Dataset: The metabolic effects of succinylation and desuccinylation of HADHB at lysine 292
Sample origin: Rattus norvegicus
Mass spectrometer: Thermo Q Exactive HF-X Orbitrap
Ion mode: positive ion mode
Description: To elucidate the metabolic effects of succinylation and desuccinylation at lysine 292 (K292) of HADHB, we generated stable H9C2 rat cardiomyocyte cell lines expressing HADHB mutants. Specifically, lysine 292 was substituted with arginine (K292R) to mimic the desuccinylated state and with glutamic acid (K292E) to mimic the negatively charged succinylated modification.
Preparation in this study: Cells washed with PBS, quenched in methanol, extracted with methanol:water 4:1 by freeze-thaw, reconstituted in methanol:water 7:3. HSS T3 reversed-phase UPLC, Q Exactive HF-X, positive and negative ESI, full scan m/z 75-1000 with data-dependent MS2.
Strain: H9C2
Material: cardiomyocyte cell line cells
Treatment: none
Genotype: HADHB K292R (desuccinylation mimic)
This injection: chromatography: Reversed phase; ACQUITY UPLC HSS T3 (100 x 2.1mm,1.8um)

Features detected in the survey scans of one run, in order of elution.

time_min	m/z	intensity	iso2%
0.87	498.734	1.6e6	-
0.88	165.051	8.7e6	-
0.88	95.044	4.0e6	-
0.88	570.641	3.7e6	-
0.88	494.743	2.8e6	-
0.88	159.028	2.7e6	-
0.88	401.286	2.6e6	-
0.88	520.714	2.5e6	-
0.88	544.613	1.4e6	-
0.88	708.516	1.2e6	-
0.89	313.236	7.2e6	-
0.89	516.725	4.0e6	-
0.89	181.930	2.8e6	-
0.89	842.439	1.8e6	-
0.89	494.693	1.7e6	-
0.89	668.517	1.7e6	-
0.89	550.652	1.6e6	-
0.89	580.717	1.5e6	-
0.89	207.059	1.4e6	-
0.89	448.715	1.4e6	-
0.89	610.616	1.4e6	-
0.89	624.536	1.4e6	-
0.90	201.089	2.8e6	-
0.90	317.115	1.9e6	-
0.90	438.733	1.7e6	-
0.90	334.748	1.4e6	-
0.90	498.783	1.1e6	-
0.92	189.135	2.2e6	-
0.92	168.147	1.9e6	-
0.92	165.131	1.7e6	-
0.92	166.053	1.6e6	-
0.92	167.049	1.3e6	-
0.92	164.067	1.3e6	-
0.93	111.021	8.1e6	-
0.93	308.090	7.8e6	-
0.93	82.538	7.8e6	-
0.93	229.099	7.5e6	-
0.93	102.034	6.9e6	-
0.93	123.041	6.1e6	-
0.93	154.991	5.7e6	-
